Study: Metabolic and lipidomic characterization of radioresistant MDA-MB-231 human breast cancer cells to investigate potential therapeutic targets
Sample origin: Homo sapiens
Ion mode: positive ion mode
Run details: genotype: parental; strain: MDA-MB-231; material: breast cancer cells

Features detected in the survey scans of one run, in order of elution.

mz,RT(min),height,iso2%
673.3,0.64,1.0e4,-
986.9,0.64,1.0e4,-
1008.4,0.64,1.0e4,-
1086.6,0.64,9.9e3,-
1099.6,0.64,9.6e3,-
621.1,0.64,9.4e3,-
896.2,0.65,1.9e4,-
830.3,0.65,1.8e4,-
1071.9,0.65,1.7e4,-
1055.8,0.65,1.7e4,-
944.0,0.65,1.7e4,-
613.4,0.65,1.6e4,-
595.5,0.65,1.5e4,-
770.6,0.65,1.5e4,-
504.7,0.65,1.4e4,-
825.3,0.65,1.4e4,-
1008.6,0.65,1.4e4,-
1035.5,0.65,1.3e4,-
730.7,0.65,1.3e4,-
850.6,0.65,1.3e4,-
841.3,0.65,1.3e4,-
639.6,0.65,1.2e4,-
623.4,0.65,1.2e4,-
1168.7,0.65,1.2e4,-
586.5,0.65,1.2e4,-
1041.5,0.65,1.2e4,-
641.9,0.65,1.1e4,-
827.2,0.65,1.0e4,-
1026.7,0.65,1.0e4,-
1088.9,0.65,9.4e3,-
788.0,0.70,1.9e4,-
803.8,0.70,1.6e4,21
733.2,0.70,1.5e4,-
507.8,0.70,1.5e4,-
787.1,0.70,1.3e4,-
612.3,0.70,1.2e4,-
819.9,0.70,1.2e4,-
1012.9,0.70,1.1e4,-
610.1,0.70,1.1e4,-
596.5,0.70,1.0e4,-
616.4,0.70,1.0e4,20
802.7,0.70,9.7e3,-
508.6,0.70,9.6e3,-
803.1,0.70,9.5e3,-
611.4,0.70,9.4e3,16
507.4,0.71,1.5e4,-
803.4,0.71,1.1e4,-
801.7,0.71,1.0e4,-
609.7,0.74,1.3e4,-
596.0,0.74,1.2e4,-
761.0,0.74,1.2e4,-
613.8,0.74,1.1e4,-
593.9,0.74,1.1e4,-
627.7,0.74,1.0e4,29
617.8,0.74,9.4e3,-
615.0,0.80,9.9e3,-
593.8,0.80,9.7e3,-
802.9,0.80,9.3e3,-
787.7,0.80,1.8e4,-
762.7,0.80,1.8e4,-
803.5,0.80,1.7e4,18
612.7,0.80,1.7e4,-
611.7,0.80,1.6e4,-
734.1,0.80,1.6e4,-
613.1,0.80,1.6e4,-
805.5,0.80,1.5e4,-
1012.2,0.80,1.5e4,-
614.3,0.80,1.5e4,-
612.5,0.80,1.5e4,-
611.2,0.80,1.5e4,-
615.6,0.80,1.4e4,-
615.1,0.80,1.4e4,-
616.8,0.80,1.4e4,23
614.7,0.80,1.4e4,-
733.5,0.80,1.4e4,-
789.4,0.80,1.4e4,13
596.8,0.80,1.4e4,-
610.5,0.80,1.3e4,-
597.2,0.80,1.3e4,-
596.3,0.80,1.3e4,-
616.0,0.80,1.3e4,-
616.4,0.80,1.3e4,-
801.5,0.80,1.3e4,-
821.5,0.80,1.3e4,-
617.3,0.80,1.2e4,-
618.1,0.80,1.2e4,-
734.7,0.80,1.2e4,-
629.1,0.80,1.2e4,-
760.1,0.80,1.2e4,-
595.6,0.80,1.1e4,-
597.8,0.80,1.1e4,-
609.6,0.80,1.1e4,-
783.9,0.80,1.1e4,25
628.8,0.80,1.1e4,-
629.8,0.80,1.1e4,-
628.2,0.80,1.1e4,-
759.5,0.80,1.1e4,-
819.6,0.80,1.1e4,-
594.5,0.80,1.1e4,-
598.7,0.80,1.1e4,-
508.1,0.80,1.1e4,-
627.6,0.80,1.1e4,-
609.1,0.80,1.1e4,-
824.3,0.80,1.0e4,-
619.0,0.80,1.0e4,-
633.0,0.80,1.0e4,-
627.0,0.80,1.0e4,-
598.2,0.80,1.0e4,-
509.7,0.80,9.9e3,-
630.4,0.80,9.8e3,-
594.8,0.80,9.8e3,-
600.9,0.80,9.8e3,-
509.0,0.80,9.7e3,-
633.6,0.80,9.7e3,-
787.0,0.80,9.6e3,-
626.6,0.80,9.6e3,-
816.4,0.80,9.5e3,-
786.7,0.80,9.5e3,-
819.3,0.80,9.5e3,-
630.8,0.80,9.5e3,-
785.9,0.80,9.5e3,-
735.7,0.80,9.4e3,-
599.2,0.80,9.3e3,-
818.5,0.80,9.3e3,-
507.2,0.81,1.8e4,-
760.9,0.81,1.7e4,-
506.9,0.83,1.9e4,-
615.5,0.85,1.3e4,-
613.4,0.85,9.7e3,-
507.2,0.88,2.0e4,18
1011.6,0.88,1.8e4,15
803.5,0.88,1.7e4,-
801.7,0.88,1.3e4,-
733.0,0.88,1.2e4,-
819.5,0.88,9.3e3,-
507.1,0.93,1.2e4,-
760.8,0.93,1.2e4,-
1011.9,0.93,2.1e4,-
507.6,0.93,2.0e4,-
733.3,0.93,1.8e4,-
819.5,0.93,1.5e4,-
804.7,0.93,1.5e4,-
802.9,0.93,1.5e4,-
612.2,0.93,1.3e4,-
616.8,0.93,1.3e4,-
823.7,0.93,1.3e4,26
610.7,0.93,1.2e4,-
632.6,0.93,1.2e4,-
618.2,0.93,1.2e4,-
611.0,0.93,1.2e4,-
825.7,0.93,1.1e4,-
611.8,0.93,1.1e4,-
594.5,0.93,1.1e4,-
596.0,0.93,1.1e4,-
821.0,0.93,1.0e4,18
633.8,0.93,1.0e4,-
613.5,0.93,1.0e4,-
759.2,0.93,1.0e4,-
613.0,0.93,1.0e4,-
617.7,0.93,9.9e3,-
615.6,0.93,9.6e3,-
613.9,0.93,9.4e3,-
614.3,0.93,9.3e3,-
614.8,0.93,9.3e3,-
615.1,1.08,1.5e4,-
631.1,1.08,1.3e4,-
609.3,1.08,1.3e4,-
608.8,1.08,1.2e4,-
627.2,1.08,1.1e4,-
633.0,1.08,1.1e4,-
802.9,1.10,1.4e4,27
786.6,1.10,1.3e4,-
1011.2,1.10,1.3e4,-
800.6,1.10,1.0e4,-
615.6,1.11,9.8e3,-
507.9,1.12,1.4e4,-
594.1,1.12,1.2e4,-
596.5,1.12,1.2e4,-
614.1,1.12,1.2e4,-
733.0,1.12,1.2e4,-
610.5,1.12,1.2e4,-
595.7,1.12,1.2e4,-
610.0,1.12,1.2e4,-
611.4,1.12,1.1e4,-
628.0,1.12,1.0e4,-
609.3,1.12,1.0e4,-
613.1,1.12,9.3e3,-
508.5,1.12,1.4e4,-
787.7,1.13,2.0e4,-
787.1,1.13,1.6e4,-
801.2,1.13,1.2e4,-
615.3,1.13,1.1e4,-
612.4,1.13,1.0e4,-
611.6,1.13,9.8e3,-
802.9,1.13,2.1e4,-
821.9,1.13,2.0e4,-
802.4,1.13,1.7e4,-
807.6,1.13,1.6e4,-
822.8,1.13,1.5e4,-
819.9,1.13,1.5e4,-
509.5,1.13,1.4e4,-
508.1,1.13,1.4e4,-
1011.3,1.13,1.4e4,-
1011.5,1.13,1.4e4,-
808.4,1.13,1.4e4,-
735.9,1.13,1.3e4,-
786.2,1.13,1.3e4,-
819.2,1.13,1.3e4,-
786.7,1.13,1.3e4,-
785.9,1.13,1.2e4,-
507.3,1.13,1.2e4,-
760.2,1.13,1.2e4,-
825.7,1.13,1.2e4,-
818.9,1.13,1.2e4,-
733.8,1.13,1.2e4,-
509.8,1.13,1.2e4,-
826.9,1.13,1.2e4,-
824.4,1.13,1.2e4,-
824.8,1.13,1.2e4,-
785.5,1.13,1.2e4,-
825.1,1.13,1.2e4,-
810.2,1.13,1.1e4,-
811.7,1.13,1.1e4,-
826.3,1.13,1.1e4,-
818.5,1.13,1.1e4,-
834.5,1.13,1.1e4,-
817.1,1.13,1.1e4,-
800.7,1.13,1.1e4,-
817.6,1.13,1.1e4,-
836.4,1.13,1.1e4,-
759.9,1.13,1.0e4,-
784.2,1.13,1.0e4,-
812.8,1.13,1.0e4,-
834.0,1.13,1.0e4,-
810.8,1.13,1.0e4,-
798.4,1.13,1.0e4,-
834.9,1.13,1.0e4,-
833.7,1.13,9.6e3,-
618.0,1.13,9.5e3,-
796.6,1.13,9.4e3,-
818.0,1.13,9.4e3,-
748.8,1.13,9.3e3,-
609.6,1.17,9.6e3,-
593.5,1.17,9.3e3,-
1011.3,1.18,1.9e4,-
786.8,1.18,1.6e4,-
801.2,1.18,1.3e4,-
732.7,1.18,1.2e4,-
507.6,1.19,1.8e4,-
760.4,1.19,1.7e4,-
787.1,1.19,1.6e4,-
802.7,1.19,1.6e4,-
788.9,1.20,1.7e4,-
819.8,1.20,1.6e4,-
823.8,1.20,1.5e4,-
508.7,1.20,1.5e4,-
616.2,1.20,1.3e4,-
616.5,1.20,1.2e4,-
616.9,1.20,1.2e4,-
825.9,1.20,1.2e4,-
610.6,1.20,1.1e4,-
759.3,1.20,1.1e4,-
596.7,1.20,1.1e4,-
632.5,1.20,1.1e4,-
612.0,1.20,1.0e4,-
614.4,1.20,1.0e4,-
634.2,1.20,1.0e4,-
634.7,1.20,9.7e3,-
618.1,1.20,9.7e3,-
615.6,1.22,1.2e4,-
611.5,1.22,1.2e4,-
595.4,1.22,1.0e4,-
579.7,1.22,9.3e3,-
791.6,1.24,2.1e4,-
791.2,1.24,2.0e4,-
764.0,1.24,2.0e4,-
821.1,1.24,1.9e4,-
822.0,1.24,1.9e4,-
821.5,1.24,1.8e4,-
787.8,1.24,1.8e4,-
822.4,1.24,1.7e4,-
823.0,1.24,1.7e4,-
808.1,1.24,1.6e4,-
802.2,1.24,1.5e4,-
808.6,1.24,1.5e4,-
820.5,1.24,1.5e4,-
793.1,1.24,1.4e4,-
819.9,1.24,1.4e4,-
825.5,1.24,1.3e4,-
1010.5,1.24,1.3e4,-
818.9,1.24,1.3e4,-
735.7,1.24,1.2e4,-
801.7,1.24,1.2e4,-
824.8,1.24,1.2e4,-
818.4,1.24,1.1e4,-
785.9,1.24,1.1e4,-
810.2,1.24,1.1e4,-
801.4,1.24,1.1e4,-
812.4,1.24,1.1e4,-
810.8,1.24,1.1e4,-
734.7,1.24,1.1e4,-
785.1,1.24,1.1e4,-
811.8,1.24,1.1e4,-
794.9,1.24,1.1e4,-
784.8,1.24,1.1e4,-
810.5,1.24,1.0e4,-
785.6,1.24,1.0e4,-
809.1,1.24,1.0e4,-
811.4,1.24,1.0e4,-
800.6,1.24,1.0e4,-
817.9,1.24,1.0e4,-
813.2,1.24,9.9e3,-
797.4,1.24,9.9e3,-
835.8,1.24,9.8e3,-
836.4,1.24,9.6e3,-
827.2,1.24,9.5e3,-
796.4,1.24,9.4e3,-
817.1,1.24,9.4e3,-
836.2,1.24,9.4e3,-
836.7,1.24,9.3e3,-
1012.2,1.25,1.3e4,-
760.4,1.25,1.3e4,-
1011.1,1.25,1.1e4,-
760.7,1.25,1.0e4,-
761.9,1.26,2.0e4,-
1009.4,1.26,1.5e4,-
595.0,1.26,1.2e4,-
805.2,1.26,1.1e4,-
608.6,1.26,1.0e4,-
585.3,1.26,1.0e4,-
592.8,1.26,1.0e4,-
808.8,1.26,9.4e3,-
1009.0,1.26,9.4e3,-
758.5,1.30,1.4e4,-
800.5,1.30,1.3e4,-
782.5,1.30,1.3e4,-
1009.3,1.30,1.2e4,-
746.6,1.30,1.2e4,-
746.4,1.30,9.7e3,-
784.5,1.30,9.3e3,-
735.2,1.30,2.1e4,-
1010.9,1.30,2.0e4,-
747.1,1.30,2.0e4,-
820.6,1.30,1.9e4,-
785.1,1.30,1.6e4,-
769.0,1.30,1.3e4,-
817.9,1.30,1.3e4,-
817.3,1.30,1.3e4,-
594.0,1.30,1.3e4,-
810.9,1.30,1.3e4,-
809.1,1.30,1.3e4,-
707.2,1.30,1.3e4,-
816.9,1.30,1.3e4,-
825.8,1.30,1.2e4,-
719.2,1.30,1.2e4,-
824.0,1.30,1.2e4,-
1042.4,1.30,1.2e4,-
776.1,1.30,1.2e4,-
611.0,1.30,1.2e4,-
833.4,1.30,1.1e4,-
833.6,1.30,1.1e4,-
775.8,1.30,1.1e4,-
586.3,1.30,1.1e4,-
797.3,1.30,1.1e4,-
823.4,1.30,1.1e4,-
594.8,1.30,1.0e4,-
896.9,1.30,1.0e4,-
832.9,1.30,1.0e4,-
834.0,1.30,9.7e3,-
626.2,1.30,9.6e3,-
1037.1,1.30,9.6e3,-
775.2,1.30,9.5e3,-
763.9,1.30,1.9e4,-
509.1,1.30,1.6e4,-
734.7,1.30,1.5e4,-
733.5,1.30,1.4e4,-
1010.6,1.30,1.2e4,-
819.2,1.30,1.2e4,-
818.6,1.30,1.1e4,-
824.7,1.30,1.1e4,-
824.3,1.30,1.0e4,-
834.7,1.30,1.0e4,-
816.5,1.30,9.9e3,-
835.7,1.30,9.7e3,-
783.7,1.30,9.6e3,-
817.6,1.30,9.5e3,-
785.4,1.30,9.5e3,-
807.4,1.30,9.4e3,-
748.7,1.30,9.3e3,-
506.9,1.31,1.2e4,-
615.4,1.32,1.5e4,-
631.4,1.32,1.2e4,-
609.3,1.32,1.1e4,-
593.4,1.32,1.0e4,-
764.5,1.33,1.9e4,-
822.1,1.33,1.7e4,-
820.9,1.33,1.7e4,-
1015.7,1.33,1.5e4,-
824.0,1.33,1.4e4,-
1011.8,1.33,1.3e4,-
